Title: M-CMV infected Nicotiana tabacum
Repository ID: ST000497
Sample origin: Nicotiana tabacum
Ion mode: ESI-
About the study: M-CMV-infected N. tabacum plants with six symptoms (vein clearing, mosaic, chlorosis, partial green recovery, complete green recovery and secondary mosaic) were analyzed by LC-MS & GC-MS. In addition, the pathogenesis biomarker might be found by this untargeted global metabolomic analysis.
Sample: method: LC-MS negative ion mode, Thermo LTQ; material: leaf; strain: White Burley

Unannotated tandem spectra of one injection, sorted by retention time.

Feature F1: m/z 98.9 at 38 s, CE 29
98.8  999;
54.8  21

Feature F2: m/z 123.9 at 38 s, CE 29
61.8  999;
123.8  747;
79.7  721;
78.6  37

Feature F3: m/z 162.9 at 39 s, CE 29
117.8  999;
162.7  633;
61.6  468;
118.8  46

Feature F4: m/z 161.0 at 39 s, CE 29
116.8  999;
117.8  208

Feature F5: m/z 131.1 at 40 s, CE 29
130.9  999;
112.9  273;
113.9  11

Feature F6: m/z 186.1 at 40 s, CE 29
166.9  999;
167.9  665;
123.9  617;
147.9  508;
146.8  416;
166.0  391;
91.9  278;
92.8  275;
91.0  189;
123.1  184

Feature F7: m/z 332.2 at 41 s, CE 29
144.9  999;
127.0  45

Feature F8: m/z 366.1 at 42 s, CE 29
178.9  999;
186.0  193;
275.9  99;
185.0  61;
160.8  51;
277.1  50;
348.1  42;
143.0  38;
179.9  27;
130.9  27

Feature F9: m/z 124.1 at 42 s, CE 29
61.6  999;
79.6  675;
123.9  161;
104.8  80;
103.9  32;
78.9  27

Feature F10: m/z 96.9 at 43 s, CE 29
96.6  999;
52.6  22

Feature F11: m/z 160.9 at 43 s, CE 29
116.6  999;
160.8  25

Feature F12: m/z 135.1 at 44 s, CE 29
90.8  999;
116.7  233;
88.8  118;
116.0  88;
74.8  64

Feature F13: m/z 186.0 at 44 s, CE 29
167.8  999;
166.9  611;
123.9  270;
147.8  217;
146.9  213;
166.0  200;
168.9  170;
91.8  120;
122.9  110;
92.9  108

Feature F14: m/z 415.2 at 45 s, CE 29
235.2  999;
178.8  965;
253.0  636;
305.1  377;
287.1  347;
143.0  282;
160.9  259;
397.3  229;
323.1  209;
221.0  188

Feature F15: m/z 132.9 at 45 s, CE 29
132.8  999;
114.9  236;
114.2  39;
88.9  15;
87.9  12

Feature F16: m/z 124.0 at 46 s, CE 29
61.7  999;
79.7  665;
123.9  457;
79.1  120;
104.8  30

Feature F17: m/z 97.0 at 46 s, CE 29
96.7  999;
52.7  19

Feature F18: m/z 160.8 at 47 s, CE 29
116.6  999;
141.8  22

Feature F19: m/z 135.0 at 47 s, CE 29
134.8  999;
90.7  280;
116.7  241;
88.8  88;
115.7  65;
74.8  57;
103.0  22;
114.8  13;
117.9  7

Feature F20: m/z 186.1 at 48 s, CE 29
167.9  999;
166.9  408;
168.8  206;
123.9  165;
147.0  160;
147.9  159;
165.8  111;
140.9  93;
91.9  74;
124.9  72

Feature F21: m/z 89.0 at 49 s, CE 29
88.7  999;
87.8  368

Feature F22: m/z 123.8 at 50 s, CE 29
61.7  999;
79.5  759;
123.8  120;
104.8  38

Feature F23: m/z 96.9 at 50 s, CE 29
96.7  999;
52.7  27

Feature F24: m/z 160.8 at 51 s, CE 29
116.6  999;
130.8  30;
100.7  26;
112.9  21

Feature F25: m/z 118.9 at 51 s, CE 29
118.8  999;
74.7  484;
73.7  442;
100.8  202;
58.7  50;
89.9  39;
90.7  39;
88.9  17

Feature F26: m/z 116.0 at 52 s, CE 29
115.9  999;
114.8  48

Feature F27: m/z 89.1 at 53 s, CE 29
88.8  999;
87.8  304

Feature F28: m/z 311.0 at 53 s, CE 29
160.9  999;
100.8  911;
149.0  814;
292.9  563;
191.0  493;
250.8  241;
220.9  168;
143.0  154;
280.9  98;
238.9  90

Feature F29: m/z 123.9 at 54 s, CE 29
61.7  999;
79.7  643;
79.0  190;
123.7  147;
104.9  59;
103.9  32

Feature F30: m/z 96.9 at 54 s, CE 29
96.7  999;
52.7  22

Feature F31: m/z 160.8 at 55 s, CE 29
116.7  999;
130.9  43;
100.8  32;
132.8  27

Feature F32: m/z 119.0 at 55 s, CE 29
118.7  999;
74.8  539;
73.6  510;
100.8  421;
58.7  62;
88.8  36;
91.9  32;
75.9  26;
88.0  20

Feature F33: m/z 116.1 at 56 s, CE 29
115.9  999;
114.9  219

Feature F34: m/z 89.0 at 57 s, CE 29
88.8  999;
87.8  311

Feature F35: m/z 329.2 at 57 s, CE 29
166.8  999

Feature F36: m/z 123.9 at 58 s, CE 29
61.7  999;
79.6  774;
123.7  194;
104.9  80;
103.8  34;
91.9  23

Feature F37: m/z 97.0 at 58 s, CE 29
96.7  999;
52.7  24

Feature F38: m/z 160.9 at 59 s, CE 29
116.7  999;
130.8  78;
132.9  64;
100.8  63;
161.0  34;
112.9  34;
72.7  30;
142.8  28;
89.0  25

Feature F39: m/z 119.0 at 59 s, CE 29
118.8  999;
74.8  413;
73.8  286;
100.8  169;
58.8  133;
88.8  70;
89.7  37;
90.8  32;
87.9  17;
91.9  11

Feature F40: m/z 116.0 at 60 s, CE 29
115.8  999;
70.9  3;
97.9  2;
88.9  1;
91.0  1;
71.9  1;
96.1  1;
101.0  1

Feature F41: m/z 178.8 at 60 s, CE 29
134.7  999;
161.0  366;
142.9  220;
118.8  132;
88.8  96;
130.7  52;
149.0  46;
86.7  35;
112.9  35;
106.4  33

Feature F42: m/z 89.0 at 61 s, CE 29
88.7  999;
58.9  2

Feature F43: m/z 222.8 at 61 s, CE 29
180.9  999;
178.7  859;
160.9  806;
163.0  595;
100.8  111;
222.8  84;
158.8  51;
121.9  46;
205.0  38;
201.5  35

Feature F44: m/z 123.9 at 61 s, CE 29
61.6  999;
79.6  867;
123.9  156;
104.8  104;
103.8  42;
78.7  31;
105.7  25;
92.0  22

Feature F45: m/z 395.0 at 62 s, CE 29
351.1  999;
241.0  976;
152.8  677;
352.2  145;
242.0  74;
377.0  72;
153.9  49

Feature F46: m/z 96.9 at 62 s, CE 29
96.7  999;
52.8  23

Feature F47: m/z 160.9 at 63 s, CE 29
116.8  999;
100.9  140;
130.7  107;
132.8  95;
112.8  46;
142.7  37;
72.8  36;
161.0  31;
88.8  31;
96.9  21

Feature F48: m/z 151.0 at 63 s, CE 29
150.9  999;
99.9  29

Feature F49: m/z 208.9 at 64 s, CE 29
190.8  999;
208.8  959

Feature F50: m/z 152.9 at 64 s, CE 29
153.0  999;
51.7  380;
50.7  206;
100.8  98;
99.8  90;
132.9  26;
108.8  15;
133.8  11;
107.9  9

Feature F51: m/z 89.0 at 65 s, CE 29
88.7  999;
87.7  249

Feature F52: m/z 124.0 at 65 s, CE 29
61.8  999;
79.6  804;
123.9  185;
105.0  100;
103.9  54;
91.7  25

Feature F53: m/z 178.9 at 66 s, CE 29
134.8  999;
160.8  463;
143.0  209;
118.9  143;
88.8  130;
112.8  43;
130.9  38;
158.8  34;
86.7  31;
149.0  28

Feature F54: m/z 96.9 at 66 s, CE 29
96.6  999;
52.7  23

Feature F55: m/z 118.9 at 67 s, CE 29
118.8  999;
73.6  352;
74.7  341;
100.9  264;
90.0  42;
86.9  22;
59.1  13

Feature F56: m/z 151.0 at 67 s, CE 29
150.9  999;
99.9  153;
132.9  68;
122.0  42;
131.0  24;
118.8  21;
131.9  20;
98.8  20;
135.9  20;
101.0  15

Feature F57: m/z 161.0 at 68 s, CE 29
116.8  999;
100.8  99;
132.9  88;
130.9  75;
160.9  62;
72.8  42;
112.7  37;
114.8  34;
143.0  34;
88.8  32

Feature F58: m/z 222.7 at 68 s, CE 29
178.6  999;
223.0  95;
208.9  60;
195.0  56;
88.8  49;
200.0  49;
148.8  46;
205.1  38;
131.0  35;
160.9  31

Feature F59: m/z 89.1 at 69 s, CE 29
88.8  999;
87.9  234

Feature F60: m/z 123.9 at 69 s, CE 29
61.7  999;
79.5  827;
123.8  195;
104.8  99;
92.9  34;
103.9  32;
91.9  25;
105.9  23

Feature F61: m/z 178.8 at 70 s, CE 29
134.7  999;
160.8  454;
143.0  348;
118.7  165;
88.8  153;
130.9  87;
86.8  60;
112.8  49;
149.0  48;
106.5  28

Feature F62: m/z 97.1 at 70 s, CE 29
52.7  999

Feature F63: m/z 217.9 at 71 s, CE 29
120.7  999

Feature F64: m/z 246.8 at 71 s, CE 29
203.0  999;
161.0  357;
228.0  56

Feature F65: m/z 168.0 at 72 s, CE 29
124.0  999;
147.9  633

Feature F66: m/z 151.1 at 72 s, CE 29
133.0  999;
150.9  564;
133.9  54;
107.0  52;
99.8  51;
121.8  28

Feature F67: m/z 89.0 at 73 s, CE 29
88.8  999;
88.0  299

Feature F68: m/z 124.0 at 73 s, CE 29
61.7  999;
79.6  850;
123.8  175;
104.8  134;
91.9  38;
103.7  37;
92.9  28

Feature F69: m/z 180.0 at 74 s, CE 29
162.9  999;
180.0  445;
118.9  123;
136.0  112;
92.9  104;
160.9  35;
134.9  30;
163.9  26

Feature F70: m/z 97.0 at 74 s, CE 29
96.6  999;
52.7  25

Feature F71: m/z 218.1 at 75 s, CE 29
120.9  999;
146.1  21

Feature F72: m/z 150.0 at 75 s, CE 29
150.0  999;
132.8  640;
133.8  46;
106.9  33;
130.7  25;
121.9  22;
104.9  13

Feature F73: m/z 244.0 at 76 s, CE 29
225.9  999;
117.9  697;
164.0  624;
95.7  556;
227.0  153;
198.0  83;
165.0  67;
182.0  64;
80.7  49;
161.9  46

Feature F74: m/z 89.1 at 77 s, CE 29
88.8  999;
71.0  2

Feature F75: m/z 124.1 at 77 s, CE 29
61.6  999;
79.8  550;
79.2  242;
123.8  186;
104.9  137;
103.8  55;
91.9  32;
92.9  26;
78.1  26

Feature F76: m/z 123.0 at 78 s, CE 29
122.9  999;
104.9  116;
77.8  80;
92.7  42;
104.0  41;
59.8  41;
58.9  27;
93.9  20

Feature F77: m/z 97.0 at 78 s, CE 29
96.7  999;
52.7  17

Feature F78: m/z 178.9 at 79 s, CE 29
134.7  999;
160.8  799;
142.7  397;
162.9  358;
118.8  288;
88.9  270;
134.1  183;
112.9  88;
130.9  84;
106.8  74

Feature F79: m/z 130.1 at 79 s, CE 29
130.0  999;
129.1  75

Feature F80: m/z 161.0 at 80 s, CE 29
116.8  999;
100.6  157;
132.9  150;
130.9  127;
72.8  63;
160.9  61;
112.9  55;
58.8  45;
143.0  38;
88.8  29

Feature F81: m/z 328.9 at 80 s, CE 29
285.0  999

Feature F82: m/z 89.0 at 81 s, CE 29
88.7  999;
87.9  328

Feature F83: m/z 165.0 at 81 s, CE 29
101.8  999;
136.9  993;
148.9  561;
147.0  333;
120.9  308;
73.7  301;
165.0  266;
135.8  247;
101.0  220;
74.8  194

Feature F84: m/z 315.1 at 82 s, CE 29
152.9  999;
152.0  291;
164.9  124;
224.9  81;
162.9  69;
108.9  67;
151.0  62;
154.0  52;
107.9  47;
195.1  34

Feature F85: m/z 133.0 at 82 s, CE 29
132.9  999

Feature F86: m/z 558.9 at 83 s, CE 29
315.1  999

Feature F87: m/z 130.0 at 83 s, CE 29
129.9  999

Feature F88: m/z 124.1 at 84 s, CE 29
61.8  999;
79.8  497;
124.0  332;
79.2  258;
104.9  113;
91.7  47;
103.9  39;
92.8  35

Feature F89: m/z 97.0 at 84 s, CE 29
96.7  999;
52.7  41

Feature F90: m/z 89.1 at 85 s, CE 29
88.7  999;
87.7  202

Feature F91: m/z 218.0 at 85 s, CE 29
87.8  999;
145.9  71

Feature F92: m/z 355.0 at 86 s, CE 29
192.9  999

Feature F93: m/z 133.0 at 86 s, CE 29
132.9  999;
114.9  6

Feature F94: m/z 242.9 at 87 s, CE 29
170.8  999;
163.0  912;
200.0  128;
96.8  66;
171.9  54;
110.9  42;
164.0  35

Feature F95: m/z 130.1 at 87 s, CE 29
129.9  999;
84.8  11;
110.9  6

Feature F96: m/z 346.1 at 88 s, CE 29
211.0  999;
212.0  46

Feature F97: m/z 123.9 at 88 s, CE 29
61.8  999;
79.8  502;
79.2  309;
123.9  145;
104.9  78;
104.1  63;
105.9  26;
91.8  23

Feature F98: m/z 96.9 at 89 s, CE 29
96.7  999;
52.7  28

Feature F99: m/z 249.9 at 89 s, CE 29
206.0  999;
205.2  33;
137.0  25

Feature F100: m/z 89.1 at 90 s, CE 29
88.8  999;
75.9  1

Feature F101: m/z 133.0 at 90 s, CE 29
132.9  999;
114.9  7

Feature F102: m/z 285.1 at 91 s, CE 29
241.1  999;
242.1  21

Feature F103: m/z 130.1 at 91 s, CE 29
129.8  999;
84.8  15

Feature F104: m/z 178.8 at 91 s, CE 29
160.9  999;
134.8  887;
142.9  469;
118.8  289;
88.7  216;
132.9  137;
148.9  97;
134.0  95;
130.9  88;
106.6  79

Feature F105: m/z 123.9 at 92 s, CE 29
61.8  999;
79.8  603;
123.7  259;
79.1  184;
104.9  107;
103.8  30;
91.8  29;
105.9  25;
90.9  24;
59.7  23

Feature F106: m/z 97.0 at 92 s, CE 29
96.7  999;
52.8  26

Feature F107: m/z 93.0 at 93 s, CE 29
92.8  999;
60.9  9;
64.0  2

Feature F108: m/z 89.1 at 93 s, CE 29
88.8  999;
87.9  248

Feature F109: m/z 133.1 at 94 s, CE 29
132.9  999;
114.9  8

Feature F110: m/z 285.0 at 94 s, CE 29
152.8  999;
151.9  167;
164.8  65;
153.9  59;
241.2  55;
108.9  49;
163.0  28;
225.0  25;
150.9  25

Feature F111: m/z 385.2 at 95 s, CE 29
222.9  999

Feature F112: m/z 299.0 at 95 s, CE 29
137.0  999

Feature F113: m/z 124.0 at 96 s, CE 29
61.7  999;
79.7  640;
123.9  534;
104.9  217;
79.1  105;
103.9  69;
91.8  49;
105.9  44;
59.9  39;
92.8  39

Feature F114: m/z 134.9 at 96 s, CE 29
133.8  999;
134.9  62

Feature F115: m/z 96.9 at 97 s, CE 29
96.7  999;
52.7  24

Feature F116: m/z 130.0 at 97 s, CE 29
129.9  999;
84.8  27;
56.8  11;
111.0  7

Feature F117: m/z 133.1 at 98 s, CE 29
133.0  999;
115.0  11

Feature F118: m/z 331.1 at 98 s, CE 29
313.2  999;
167.9  628;
168.8  297;
124.8  163;
167.0  143;
314.1  135;
210.9  84;
150.0  47;
181.0  38;
150.9  30
